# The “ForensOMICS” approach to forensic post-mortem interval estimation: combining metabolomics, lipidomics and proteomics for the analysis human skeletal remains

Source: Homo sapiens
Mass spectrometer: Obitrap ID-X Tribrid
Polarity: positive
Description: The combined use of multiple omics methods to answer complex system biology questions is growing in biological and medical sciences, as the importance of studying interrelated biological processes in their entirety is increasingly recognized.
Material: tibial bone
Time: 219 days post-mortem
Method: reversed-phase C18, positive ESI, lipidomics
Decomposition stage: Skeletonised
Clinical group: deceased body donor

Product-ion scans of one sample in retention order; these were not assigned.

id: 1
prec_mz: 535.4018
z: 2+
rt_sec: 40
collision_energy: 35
mass: [133.086,147.343,147.353,147.363,147.373,173.461,177.112,191.990,221.139,340.209,406.751,527.388,628.398,957.672]
ab: [753,177,419,386,225,999,357,165,249,157,219,199,154,194]

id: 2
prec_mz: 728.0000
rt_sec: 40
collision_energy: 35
mass: [89.060,97.099,133.087,212.008,271.072,273.294,408.858,537.447,580.009]
ab: [999,361,755,348,358,374,367,362,411]

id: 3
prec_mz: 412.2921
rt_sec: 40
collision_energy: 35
mass: [78.917,87.044,139.901,213.905,340.801]
ab: [258,999,346,264,789]

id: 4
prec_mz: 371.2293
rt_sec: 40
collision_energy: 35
mass: [65.014,71.086,89.060,101.060,110.031,113.995,129.055,133.086,147.065,175.043,175.178,268.264,273.916,312.384]
ab: [340,477,678,630,326,296,572,546,575,307,320,999,334,360]

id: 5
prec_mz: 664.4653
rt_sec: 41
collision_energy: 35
mass: [89.060,133.086,227.202,233.191,258.257,277.216,290.324,489.205,496.272,569.783,608.395,647.439,664.469]
ab: [305,229,116,100,95,187,104,90,304,122,193,251,999]

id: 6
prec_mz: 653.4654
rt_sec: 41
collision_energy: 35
mass: [87.044,89.060,117.949,177.112,239.991,270.935,307.011,411.833,415.403,477.209,529.473]
ab: [768,942,706,976,710,704,732,730,776,721,999]

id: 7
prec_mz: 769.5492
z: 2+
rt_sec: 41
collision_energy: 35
mass: [133.086,168.392,173.460,177.113,221.139,243.152,297.317,341.344,378.569,385.370,614.717,769.548,1213.877,1262.647]
ab: [719,68,999,420,279,142,76,104,72,145,82,175,96,111]

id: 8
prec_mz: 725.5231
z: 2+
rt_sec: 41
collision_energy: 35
mass: [133.086,173.458,173.467,177.112,221.139,254.823,259.954,265.946,471.970,498.315,568.692,623.037,768.471,1331.467]
ab: [462,999,187,236,124,84,94,90,94,89,96,100,130,104]

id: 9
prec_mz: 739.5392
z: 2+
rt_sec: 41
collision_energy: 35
mass: [131.861,146.476,150.725,173.461,191.555,204.224,215.521,272.271,364.573,425.334,439.953,462.284,1433.007,1434.020]
ab: [61,58,62,999,74,72,73,75,72,96,87,83,108,154]

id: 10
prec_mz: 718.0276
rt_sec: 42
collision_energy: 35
mass: [87.045,89.060,92.092,103.040,133.087,158.905,191.190,333.682,396.293,613.060]
ab: [404,999,147,205,496,173,169,166,163,157]

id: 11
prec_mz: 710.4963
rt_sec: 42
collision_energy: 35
mass: [89.060,96.107,133.087,134.144,239.749,418.443,449.044,498.699,665.467]
ab: [999,246,832,244,248,321,273,282,333]

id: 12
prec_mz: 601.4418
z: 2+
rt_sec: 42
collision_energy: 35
mass: [133.086,173.455,173.465,177.113,214.679,240.267,242.975,266.998,343.712,685.763,726.161,846.657,925.690,993.848]
ab: [604,716,999,231,180,157,158,164,155,177,194,176,151,182]

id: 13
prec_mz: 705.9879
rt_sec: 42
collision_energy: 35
mass: [89.060,133.087,179.961,258.304]
ab: [999,526,463,435]

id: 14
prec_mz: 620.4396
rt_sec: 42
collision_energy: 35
mass: [79.974,86.064,89.060,112.839,121.065,133.086,177.049,177.112,195.825,233.190,277.217,477.109,603.413,620.442]
ab: [110,114,374,131,141,167,111,136,114,135,168,101,341,999]

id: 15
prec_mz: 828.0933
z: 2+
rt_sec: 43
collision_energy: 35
mass: [171.699,173.461,179.035,182.989,185.052,232.916,263.186,357.390,402.792,469.285,470.855,520.101,1115.971,1392.259]
ab: [68,999,60,62,64,65,72,69,75,74,78,71,78,80]

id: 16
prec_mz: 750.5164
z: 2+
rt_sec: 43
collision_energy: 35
mass: [133.086,147.348,147.357,147.367,147.386,151.544,173.454,173.463,199.275,485.625,613.762,1126.628,1142.929,1462.795]
ab: [230,335,699,271,229,213,282,999,224,210,208,230,220,239]

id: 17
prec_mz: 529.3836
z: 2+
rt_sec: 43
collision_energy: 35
mass: [133.086,133.945,136.068,139.415,139.422,141.262,156.638,173.455,173.464,181.852,189.551,393.904,409.761,725.795]
ab: [264,152,140,144,158,151,155,518,999,164,197,213,219,221]

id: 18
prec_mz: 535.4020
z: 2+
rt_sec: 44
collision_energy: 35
mass: [133.086,173.463,177.113,188.022,193.535,221.138,330.846,388.065,497.058,506.064,634.485,679.299,741.467,915.269]
ab: [834,999,367,145,125,293,221,129,164,157,175,154,150,148]

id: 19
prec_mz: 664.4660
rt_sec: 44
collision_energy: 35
mass: [89.060,133.086,233.190,277.216,308.953,383.145,388.069,439.206,440.207,496.272,608.397,613.102,647.439,664.468]
ab: [365,298,235,231,142,148,138,232,201,197,343,150,358,999]

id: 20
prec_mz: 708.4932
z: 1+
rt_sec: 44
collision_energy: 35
mass: [89.060,133.087,227.202,233.191,277.219,383.145,439.208,495.271,551.332,607.399,620.560,663.459,691.469,708.501]
ab: [197,190,229,165,136,160,387,463,254,369,126,454,149,999]

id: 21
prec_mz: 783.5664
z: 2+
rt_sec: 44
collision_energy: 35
mass: [173.463,176.635,223.978,253.100,261.783,268.071,391.164,444.096,687.140,702.399,828.346,962.335,1323.955,1522.058]
ab: [999,85,91,100,91,95,97,98,108,111,98,98,115,168]

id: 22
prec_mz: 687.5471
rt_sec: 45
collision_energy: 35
mass: [89.060,117.117,133.086,150.015,177.113,188.100,224.068,239.105,313.892,345.871,467.797,505.431,687.549]
ab: [906,464,999,417,451,338,452,386,377,401,387,386,519]

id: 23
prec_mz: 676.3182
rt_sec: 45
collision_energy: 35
mass: [82.779,89.060,89.969,96.496,104.920,109.256,126.256,130.679,145.705,162.577,173.457,173.466,248.641]
ab: [93,126,93,92,118,93,91,86,88,89,999,425,101]

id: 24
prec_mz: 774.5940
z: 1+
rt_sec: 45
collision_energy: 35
mass: [89.060,92.038,93.104,102.906,110.912,133.086,187.125,221.904,244.985,343.334,412.783,415.226,774.603]
ab: [779,285,338,376,371,707,513,651,486,654,627,708,999]

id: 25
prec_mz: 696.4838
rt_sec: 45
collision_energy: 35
mass: [89.060,110.156,133.086,173.455,173.465,182.291,272.503,283.504,330.818]
ab: [345,133,261,996,999,130,133,136,134]

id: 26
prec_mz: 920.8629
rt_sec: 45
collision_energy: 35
mass: [94.997,98.960,114.882,124.150,126.098,133.086,175.141,177.112,296.289,439.217]
ab: [164,216,241,277,282,999,364,470,419,419]

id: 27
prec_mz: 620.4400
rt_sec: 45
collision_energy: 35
mass: [77.882,85.057,89.060,109.981,121.065,133.086,135.890,189.920,227.211,233.191,239.907,277.217,603.414,620.443]
ab: [99,99,318,99,115,327,102,111,101,112,100,287,281,999]

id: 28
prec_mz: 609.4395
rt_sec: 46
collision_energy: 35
mass: [89.060,89.888,97.097,100.013,133.086,213.978,232.231,333.192,346.244,452.115]
ab: [999,388,364,388,464,522,469,466,451,432]

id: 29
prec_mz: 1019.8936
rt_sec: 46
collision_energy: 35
mass: [107.970,108.032,108.950,139.055,152.159,264.027,327.076]
ab: [663,777,625,872,934,999,989]

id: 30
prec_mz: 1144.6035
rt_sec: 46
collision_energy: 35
mass: [152.830,160.131,161.174,170.172,211.942,222.134,237.997,347.335,383.412,498.066,647.685,708.780]
ab: [739,660,632,657,741,761,779,999,939,922,990,930]

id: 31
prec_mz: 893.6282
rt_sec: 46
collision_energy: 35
mass: [95.940,129.923,129.960,133.086,144.181,152.186,154.814,574.561,634.635,773.233,835.241]
ab: [478,579,619,798,596,681,764,999,866,839,935]

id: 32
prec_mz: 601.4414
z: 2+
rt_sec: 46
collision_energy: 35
mass: [133.086,136.023,154.704,173.454,173.463,176.276,177.112,181.017,203.454,212.385,288.665,416.260,475.408,477.308]
ab: [830,156,164,257,999,171,185,176,170,168,160,239,214,193]

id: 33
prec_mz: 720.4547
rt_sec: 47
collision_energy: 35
mass: [133.087,223.956,293.890,355.011,407.048,470.520,483.439,509.420,516.582,589.465,632.232]
ab: [874,909,806,873,975,859,943,846,973,999,854]

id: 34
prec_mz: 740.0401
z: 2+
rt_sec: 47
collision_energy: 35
mass: [173.459,235.334,293.082,315.639,365.709,391.977,442.977,491.703,688.711,722.240,787.192,805.549,993.215,1387.571]
ab: [999,87,90,94,88,102,90,105,115,94,106,95,110,117]

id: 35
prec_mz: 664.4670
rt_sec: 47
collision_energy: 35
mass: [89.060,133.086,277.217,350.009,440.208,454.790,496.270,507.136,552.330,608.397,622.531,647.438,664.467]
ab: [485,441,323,217,242,195,678,219,248,263,202,381,999]

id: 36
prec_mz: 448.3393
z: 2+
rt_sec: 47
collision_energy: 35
mass: [112.732,114.618,125.538,130.938,133.086,145.119,173.461,177.112,213.275,242.380,415.256,619.219,640.174,691.187]
ab: [65,65,63,68,368,62,999,195,86,81,87,109,93,90]

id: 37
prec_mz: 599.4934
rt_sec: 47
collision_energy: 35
mass: [89.060,100.947,131.941,133.086,177.112,241.216,248.265,299.778,348.884,517.305,569.289]
ab: [999,277,314,683,367,372,357,287,351,353,350]

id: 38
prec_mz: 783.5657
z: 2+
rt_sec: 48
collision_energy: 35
mass: [133.086,173.457,173.466,198.739,245.836,248.022,249.359,263.944,273.059,344.926,723.474,1266.325,1521.058,1522.067]
ab: [110,999,360,83,125,96,97,114,111,95,162,111,102,173]

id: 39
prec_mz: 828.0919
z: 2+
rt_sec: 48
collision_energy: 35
mass: [142.296,157.837,173.455,173.465,180.648,197.219,201.714,231.690,233.119,454.275,1092.409,1610.126]
ab: [116,113,993,999,114,131,126,128,131,158,157,166]

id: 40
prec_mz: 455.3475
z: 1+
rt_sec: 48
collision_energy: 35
mass: [68.998,69.077,69.928,86.050,89.060,133.086]
ab: [701,596,571,727,789,999]

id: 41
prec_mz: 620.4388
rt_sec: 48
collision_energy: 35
mass: [79.044,85.925,89.060,89.099,133.086,177.113,224.796,226.885,233.191,491.288,603.414,620.443]
ab: [152,163,545,161,552,232,170,177,256,228,559,999]

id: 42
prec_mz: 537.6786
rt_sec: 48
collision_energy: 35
mass: [89.060,130.025,276.853,319.955,385.036]
ab: [999,467,459,444,481]

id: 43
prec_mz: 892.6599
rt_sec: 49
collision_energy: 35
mass: [133.086,143.001,175.801,227.220,241.216,293.132,456.184,511.681,549.536,626.148,644.304,892.659]
ab: [476,409,501,555,638,597,577,583,579,541,620,999]

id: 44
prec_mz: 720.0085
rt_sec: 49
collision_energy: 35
mass: [168.119,217.772,251.196,264.869,299.095,327.725,334.231,350.241,450.885,475.506,551.095,578.632,582.011,628.915]
ab: [779,836,776,999,887,699,851,728,930,915,825,875,945,881]

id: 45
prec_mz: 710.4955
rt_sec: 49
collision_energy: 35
mass: [87.045,87.073,89.060,133.087,168.172,190.167,236.993,262.835,296.027,311.221,449.219,520.956]
ab: [452,306,999,765,332,356,348,355,313,336,342,443]

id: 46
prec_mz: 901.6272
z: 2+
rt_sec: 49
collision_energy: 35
mass: [147.343,147.352,147.363,147.372,156.356,173.458,303.982,470.624,494.190,499.468,934.351,941.570,1141.849,1388.918]
ab: [156,380,446,193,146,999,153,155,151,203,150,152,165,180]

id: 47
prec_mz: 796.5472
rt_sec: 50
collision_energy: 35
mass: [87.980,102.087,113.962,120.112,157.894,163.029,171.167,227.201,227.783,238.248,393.368,422.154,474.190,796.546]
ab: [284,276,359,412,447,501,530,999,498,483,620,646,672,919]

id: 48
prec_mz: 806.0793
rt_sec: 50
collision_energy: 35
mass: [88.897,89.060,95.093,97.014,109.009,112.032,133.086,168.199,207.051,267.053,291.025,388.854,427.010]
ab: [340,876,267,324,380,357,999,581,554,618,533,591,657]

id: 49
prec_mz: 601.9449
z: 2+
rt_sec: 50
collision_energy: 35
mass: [133.086,173.454,173.464,177.112,178.116,228.137,262.220,392.747,417.262,529.948,538.269,552.589,585.450,1115.703]
ab: [382,470,999,309,109,111,123,118,148,113,128,132,181,126]

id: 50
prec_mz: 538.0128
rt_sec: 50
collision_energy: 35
mass: [89.060,133.086,173.107,277.242,437.286]
ab: [999,534,351,329,349]

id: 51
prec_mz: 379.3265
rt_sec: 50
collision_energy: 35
mass: [73.029,75.876,84.084,94.979,96.894,103.873,109.896,111.148,159.864]
ab: [999,738,632,739,695,651,676,791,796]

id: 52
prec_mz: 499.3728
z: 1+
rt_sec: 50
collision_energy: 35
mass: [89.060,105.070,117.930,122.914,133.086,164.921,208.943,249.298,294.878,362.867]
ab: [999,336,327,347,437,348,310,307,859,557]

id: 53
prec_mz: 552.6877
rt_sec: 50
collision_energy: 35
mass: [74.987,89.060,94.100,101.104,133.086,140.151,259.959]
ab: [462,964,379,549,999,444,433]

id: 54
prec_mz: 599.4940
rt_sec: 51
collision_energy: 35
mass: [85.901,89.060,127.881,133.086,163.803,275.871,428.954,545.670,578.990,599.495]
ab: [315,999,298,851,277,363,340,328,359,981]

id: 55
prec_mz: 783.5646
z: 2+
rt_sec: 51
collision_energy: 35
mass: [135.512,141.475,158.640,161.398,173.455,173.465,191.051,197.382,221.673,256.010,257.737,324.801,616.044,1521.067]
ab: [161,167,181,189,999,939,177,232,226,214,260,235,232,290]

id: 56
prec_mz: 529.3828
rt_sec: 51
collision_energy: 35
mass: [76.006,81.013,89.060,98.890,146.192,148.003,162.020,178.961,219.990,495.128]
ab: [494,556,999,466,503,509,512,541,519,629]

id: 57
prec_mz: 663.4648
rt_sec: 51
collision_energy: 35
mass: [104.994,272.907,327.079,383.143,395.043,406.155,439.204,452.818,495.267,551.330,607.393,663.465]
ab: [53,60,125,169,66,60,161,57,297,177,232,999]

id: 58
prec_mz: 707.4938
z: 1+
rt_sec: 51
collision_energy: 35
mass: [89.060,97.971,133.087,227.202,277.218,327.082,383.145,439.207,443.779,495.271,550.431,551.333,607.397,663.461]
ab: [303,148,231,232,221,179,291,542,139,766,174,371,323,999]

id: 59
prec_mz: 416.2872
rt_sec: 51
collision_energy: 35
mass: [73.029,80.040,89.060,101.852,104.037,158.148,177.058]
ab: [999,535,638,701,661,602,537]

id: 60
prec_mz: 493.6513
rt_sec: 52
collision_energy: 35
mass: [89.060,105.002,122.033,218.071,237.942,266.166]
ab: [999,573,724,674,748,613]

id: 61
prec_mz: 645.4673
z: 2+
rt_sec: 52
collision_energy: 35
mass: [115.949,128.288,128.458,133.424,146.199,173.461,207.585,243.153,584.286,647.456,822.176]
ab: [94,78,105,77,87,999,85,106,114,217,113]

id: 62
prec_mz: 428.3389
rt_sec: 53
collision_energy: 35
mass: [102.023,103.039,107.927,133.105,149.823,151.060]
ab: [770,999,807,751,772,774]

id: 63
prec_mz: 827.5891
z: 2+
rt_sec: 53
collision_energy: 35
mass: [147.350,147.360,147.369,147.380,173.463,406.858,409.213,410.780,412.632,424.243,806.604,910.956,976.029,1473.901]
ab: [318,460,195,207,999,177,155,174,166,160,165,181,192,190]

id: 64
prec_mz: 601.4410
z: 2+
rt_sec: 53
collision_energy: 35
mass: [133.086,134.089,173.454,173.464,177.113,178.610,221.778,317.618,337.425,367.461,416.258,417.263,461.332,521.771]
ab: [488,110,395,999,283,109,106,133,137,113,179,154,107,139]

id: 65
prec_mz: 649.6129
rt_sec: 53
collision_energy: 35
mass: [94.871,379.803,460.114]
ab: [754,804,999]

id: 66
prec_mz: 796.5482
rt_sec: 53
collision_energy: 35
mass: [89.060,100.044,136.870,140.055,143.938,153.924,161.797,227.201,268.897,341.789,361.967,445.458,614.477,796.546]
ab: [195,184,233,251,245,248,241,388,293,341,292,369,355,999]

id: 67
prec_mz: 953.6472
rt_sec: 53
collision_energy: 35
mass: [101.963,112.851,117.844,155.095,211.800,215.899,336.704]
ab: [512,528,605,739,790,844,999]

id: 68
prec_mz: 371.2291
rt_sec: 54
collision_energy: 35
mass: [101.060,129.055,147.065,147.118,152.173,194.864,227.130,268.265]
ab: [921,999,461,442,441,436,516,537]

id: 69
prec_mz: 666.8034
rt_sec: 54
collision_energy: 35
mass: [87.044,89.060,133.086,188.804,276.698]
ab: [438,999,812,250,310]

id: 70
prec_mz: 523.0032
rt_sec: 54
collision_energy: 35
mass: [73.028,89.060,233.852,256.097,300.284,324.378,368.240,518.818]
ab: [642,999,642,679,803,721,701,672]

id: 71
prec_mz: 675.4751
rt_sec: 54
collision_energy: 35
mass: [89.060,133.086,302.748,315.286,318.833,342.936,343.367,401.145,402.945,443.509,460.408,526.918,604.339,648.030]
ab: [999,875,555,620,606,547,616,577,609,530,556,520,573,628]

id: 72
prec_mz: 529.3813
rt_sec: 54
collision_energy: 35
mass: [89.060,120.856,133.086,143.036,190.972,192.223,277.803,292.797,313.830,316.665,370.918,394.828,484.550,517.190]
ab: [999,440,613,411,479,475,511,464,485,462,432,459,439,504]

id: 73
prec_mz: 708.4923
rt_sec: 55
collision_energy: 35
mass: [81.896,89.060,139.004,193.017,327.082,439.208,484.768,495.271,551.333,560.745,607.397,663.461,691.469,708.501]
ab: [139,275,138,143,167,399,154,592,349,153,425,852,276,999]

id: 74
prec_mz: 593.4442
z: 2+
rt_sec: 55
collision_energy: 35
mass: [147.330,147.340,147.350,147.359,147.369,147.389,173.458,237.493,310.749,319.896,381.718,432.280,734.421,896.084]
ab: [178,293,222,432,207,155,999,169,158,170,161,155,178,170]

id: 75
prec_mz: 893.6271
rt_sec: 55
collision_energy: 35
mass: [95.126,144.867,150.816,175.160,316.961,517.706,554.204,554.492,718.547]
ab: [418,699,742,746,957,999,861,906,988]

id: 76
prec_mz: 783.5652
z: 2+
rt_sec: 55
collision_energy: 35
mass: [143.394,173.460,225.380,251.007,318.327,418.744,513.113,722.284,836.101,924.586,1104.493,1291.268,1309.663,1349.192]
ab: [68,999,74,77,83,77,74,103,93,81,92,92,106,88]

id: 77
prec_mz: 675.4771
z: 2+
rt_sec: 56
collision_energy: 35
mass: [133.086,149.739,154.429,158.256,164.179,173.459,179.070,183.759,184.130,200.885,307.816,351.949,398.400,416.954]
ab: [102,48,46,44,51,999,44,47,49,49,53,50,60,64]

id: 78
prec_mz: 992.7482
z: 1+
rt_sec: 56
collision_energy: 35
mass: [106.862,129.004,153.180,167.961,255.261,299.070,399.134,531.492,848.940,882.315]
ab: [644,569,714,652,771,812,733,799,935,999]

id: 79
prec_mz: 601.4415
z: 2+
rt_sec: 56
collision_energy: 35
mass: [133.086,143.273,173.457,173.466,177.112,247.362,303.670,322.878,401.486,416.256,417.262,473.432,654.811,710.799]
ab: [406,83,999,245,111,103,107,96,95,110,139,97,113,120]

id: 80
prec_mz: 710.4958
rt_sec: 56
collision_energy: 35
mass: [89.060,126.104,133.086,154.985,240.960,484.317,648.880,651.333]
ab: [999,393,837,414,411,458,518,500]

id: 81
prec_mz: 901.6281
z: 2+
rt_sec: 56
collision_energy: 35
mass: [147.343,147.353,147.363,147.373,147.382,157.844,173.455,173.464,653.562,708.296,924.363,1133.892,1269.960,1689.828]
ab: [267,635,655,282,254,193,547,999,213,213,261,250,250,245]

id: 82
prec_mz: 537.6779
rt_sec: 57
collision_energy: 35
mass: [75.089,89.060,111.040,133.086,177.112,209.205,249.057,422.320]
ab: [533,999,542,684,549,539,673,493]

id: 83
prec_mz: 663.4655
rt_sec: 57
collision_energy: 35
mass: [90.942,116.049,141.158,175.980,235.783,240.298,327.078,330.687,383.142,439.204,495.267,551.331,607.393,663.465]
ab: [43,46,47,42,47,44,97,47,130,242,287,204,166,999]

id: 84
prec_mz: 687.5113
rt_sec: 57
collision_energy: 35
mass: [89.060,133.086,144.035,183.950,217.013,311.988,510.298,668.786]
ab: [999,849,281,266,269,280,328,375]

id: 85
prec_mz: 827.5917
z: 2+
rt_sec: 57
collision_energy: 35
mass: [173.459,221.654,270.136,294.709,536.034,633.818,1074.671,1609.130,1651.751]
ab: [999,116,127,119,143,135,143,133,194]

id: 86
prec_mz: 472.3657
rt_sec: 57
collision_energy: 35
mass: [89.060,91.026,94.861,103.039,118.860,122.137,132.929,144.816,179.846,189.104,198.949,236.827,410.149,472.365]
ab: [999,523,676,587,604,531,599,547,587,572,691,509,616,670]

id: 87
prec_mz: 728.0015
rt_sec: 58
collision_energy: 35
mass: [89.060,130.148,133.087,218.888,354.137,545.067]
ab: [999,536,863,515,523,524]

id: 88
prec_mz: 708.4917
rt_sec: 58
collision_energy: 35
mass: [89.060,133.087,184.779,207.953,277.218,327.080,383.147,439.207,495.272,551.334,607.398,635.039,663.459,708.502]
ab: [183,168,116,136,226,195,143,264,600,407,153,128,504,999]

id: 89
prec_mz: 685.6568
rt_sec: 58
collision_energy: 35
mass: [88.872,89.060,110.004,133.086,135.051,203.908,294.028,511.662]
ab: [592,998,677,999,723,630,651,733]

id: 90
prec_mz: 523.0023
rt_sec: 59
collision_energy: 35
mass: [89.060,133.086,171.998,296.040,413.077,439.670,509.426]
ab: [999,900,618,653,660,784,645]

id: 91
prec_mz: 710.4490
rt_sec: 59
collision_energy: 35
mass: [87.045,89.060,125.013,132.884,133.087,253.127,256.772,351.961,651.674,710.456]
ab: [645,999,355,306,736,351,345,348,336,536]
